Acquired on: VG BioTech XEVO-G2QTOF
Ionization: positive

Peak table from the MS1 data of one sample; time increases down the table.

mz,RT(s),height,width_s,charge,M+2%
1116.213,183,6.6e2,1,-,-
354.090,183,6.6e2,1,-,-
551.627,183,3.8e2,3,-,-
558.110,183,7.6e2,1,-,-
763.093,183,5.9e2,1,-,-
913.718,183,4.1e2,0,1,-
736.651,184,8.9e2,2,-,-
913.199,184,5.1e2,1,-,-
179.036,184,4.9e2,1,-,-
265.152,184,4.5e2,2,-,-
601.091,184,4.4e2,2,-,-
338.095,184,3.9e2,1,-,-
737.154,184,3.7e2,1,1,-
1118.201,184,3.1e2,1,1,-
179.031,184,7.8e2,1,-,-
561.123,184,7.2e2,1,-,-
354.094,184,6.4e2,2,-,-
135.045,184,6.0e2,1,-,-
551.120,184,8.9e2,2,1,-
1117.225,184,5.4e2,1,-,-
145.061,184,4.8e2,1,-,-
728.676,184,3.6e2,2,-,-
558.118,184,6.6e2,1,-,-
544.129,184,3.3e2,2,-,-
1117.208,184,7.8e2,2,-,-
354.087,184,6.0e2,1,-,-
736.670,184,6.7e2,1,2,-
499.117,184,4.7e2,1,-,-
560.623,184,7.1e2,1,-,-
270.006,184,4.4e2,1,-,-
354.094,185,7.6e2,0,-,-
707.169,185,5.2e2,1,1,-
394.070,185,5.0e2,1,-,-
762.115,185,3.3e2,1,-,-
210.155,185,3.1e2,1,-,-
515.129,185,4.9e2,1,-,-
735.139,185,3.4e2,3,-,-
763.105,185,8.1e2,1,-,-
708.162,185,3.7e2,1,1,-
1115.177,185,3.1e2,1,-,-
395.058,185,8.4e2,2,-,-
515.114,185,7.8e2,1,1,-
1116.212,185,7.2e2,2,-,-
913.208,185,5.7e2,3,2,-
270.004,185,5.4e2,3,-,-
1116.181,185,3.5e2,1,-,-
1063.289,185,3.2e2,1,-,-
558.618,185,5.5e2,3,-,-
377.075,185,3.3e2,1,-,-
544.138,185,3.2e2,2,2,-
157.051,185,3.0e2,1,-,-
1117.222,186,6.3e2,1,-,-
728.669,186,4.4e2,1,-,-
1118.209,186,4.3e2,2,-,-
558.604,186,6.8e2,1,-,-
561.108,186,6.2e2,1,-,-
190.047,186,5.1e2,1,-,-
913.719,186,4.0e2,1,1,-
543.637,186,8.8e2,2,-,-
499.129,186,3.7e2,1,-,-
551.118,186,6.9e2,1,-,-
551.134,186,7.2e2,1,-,-
560.599,186,6.6e2,1,-,-
270.010,186,3.5e2,1,-,-
179.033,186,8.9e2,3,-,-
728.172,186,7.5e2,2,-,-
1117.199,186,6.0e2,1,-,-
913.223,186,3.5e2,1,-,-
578.258,186,3.6e2,2,1,-
354.101,186,5.2e2,2,-,-
343.080,186,3.8e2,0,-,-
153.093,187,3.6e2,1,-,-
543.630,187,6.1e2,3,-,-
1117.235,187,5.5e2,1,-,-
736.673,187,4.3e2,2,-,-
913.706,187,3.8e2,1,-,-
731.179,187,3.6e2,4,-,-
561.612,187,3.2e2,1,-,-
163.009,187,3.1e2,1,-,-
374.078,187,3.0e2,1,-,-
728.163,187,6.2e2,3,-,-
371.106,187,5.9e2,1,-,-
747.163,187,3.6e2,3,-,-
762.111,187,6.4e2,3,-,-
528.210,187,4.2e2,1,-,-
213.168,187,4.9e2,3,1,-
145.032,187,4.6e2,2,-,-
728.679,187,4.3e2,1,-,-
371.113,187,3.7e2,1,-,-
551.623,187,4.1e2,2,-,-
561.118,187,3.6e2,1,-,-
551.141,187,3.1e2,1,-,-
1116.211,187,6.4e2,1,-,-
153.089,187,5.5e2,3,-,-
543.640,187,5.0e2,3,-,-
454.014,187,3.0e2,4,-,-
378.213,187,8.3e2,2,1,-
707.188,187,3.0e2,2,-,-
551.123,187,7.1e2,2,-,-
560.600,187,3.9e2,0,-,-
601.076,187,3.6e2,1,-,-
517.134,187,3.0e2,1,-,-
213.163,188,3.7e2,2,-,-
528.204,188,5.0e2,2,-,-
165.056,189,8.3e2,2,-,-
365.064,189,6.0e2,2,-,-
344.130,189,4.3e2,2,-,-
217.154,189,7.3e2,2,-,-
365.056,189,3.8e2,3,-,-
517.127,189,3.4e2,2,-,-
374.082,189,3.3e2,2,-,-
472.245,189,8.8e2,4,-,-
597.181,189,3.7e2,3,-,-
354.098,189,4.1e2,3,-,-
578.264,189,5.6e2,2,-,-
710.194,189,4.6e2,2,-,-
344.140,189,4.3e2,3,-,-
612.165,190,3.4e2,1,-,-
394.063,190,3.0e2,2,-,-
709.216,190,6.9e2,3,-,-
710.211,190,3.5e2,3,-,-
472.235,190,3.3e2,1,-,-
710.181,190,3.2e2,1,-,-
709.183,190,8.4e2,1,-,-
578.259,190,5.7e2,1,1,-
219.100,191,6.8e2,1,-,-
325.072,191,5.3e2,3,-,-
517.145,191,3.1e2,1,1,-
130.965,191,3.3e2,4,-,-
127.074,191,3.2e2,3,-,-
393.048,191,7.7e2,1,-,-
165.043,191,3.3e2,2,-,-
709.228,191,3.4e2,1,-,-
707.190,192,3.4e2,2,1,-
535.149,192,4.1e2,1,-,-
354.091,192,3.4e2,2,-,-
130.965,192,4.9e2,4,-,-
517.135,192,3.7e2,3,1,-
641.169,192,8.0e2,1,-,-
474.174,193,7.6e2,3,-,-
484.202,193,4.0e2,3,-,-
641.176,193,7.0e2,1,1,-
127.075,193,3.6e2,2,-,-
186.955,193,3.7e2,1,-,-
219.102,193,3.3e2,1,-,-
169.975,194,3.2e2,1,-,-
111.020,194,3.4e2,4,-,-
225.151,194,5.6e2,1,-,-
128.953,194,4.6e2,1,-,-
186.956,194,3.5e2,0,-,-
225.146,194,7.2e2,1,-,-
393.050,195,3.8e2,1,-,-
210.149,195,6.8e2,1,-,-
200.129,195,5.0e2,1,1,-
707.184,195,3.0e2,3,-,-
110.019,195,4.5e2,7,-,-
218.159,195,3.4e2,1,-,-
171.991,195,3.4e2,1,-,-
441.119,196,8.2e2,1,-,-
128.950,196,3.8e2,1,-,-
517.128,196,5.3e2,3,1,-
578.257,196,4.5e2,1,-,-
420.191,196,6.5e2,2,1,-
517.119,196,3.5e2,1,-,-
515.109,196,3.2e2,1,-,-
420.183,197,3.8e2,1,-,-
709.204,197,7.3e2,2,-,-
325.137,197,7.4e2,1,-,-
517.141,197,3.9e2,4,-,-
709.171,197,3.1e2,2,-,-
182.084,198,4.0e2,1,-,-
405.164,198,5.8e2,1,-,-
177.052,198,6.4e2,2,-,-
478.150,198,5.9e2,3,1,-
140.071,198,3.0e2,3,-,-
595.160,198,4.6e2,2,-,-
127.075,198,3.1e2,3,-,-
182.080,198,5.8e2,3,-,-
186.954,199,3.7e2,2,-,-
197.080,199,6.7e2,2,1,-
193.087,199,3.8e2,1,-,-
169.977,199,3.8e2,1,-,-
147.044,199,5.0e2,2,-,-
405.173,199,4.0e2,1,-,-
111.020,199,4.3e2,2,-,-
169.975,200,3.2e2,0,-,-
707.177,200,3.3e2,1,1,-
225.075,200,6.9e2,2,-,-
197.078,200,3.5e2,1,-,-
186.954,200,3.4e2,2,-,-
195.064,200,6.2e2,2,-,-
256.154,200,3.3e2,1,-,-
208.068,201,3.6e2,2,-,-
534.206,201,3.2e2,2,-,-
474.173,201,5.3e2,2,1,-
130.966,201,5.0e2,5,-,-
517.131,201,3.5e2,1,1,-
225.072,201,6.3e2,1,-,-
291.178,201,5.6e2,1,-,-
128.949,201,3.4e2,3,-,-
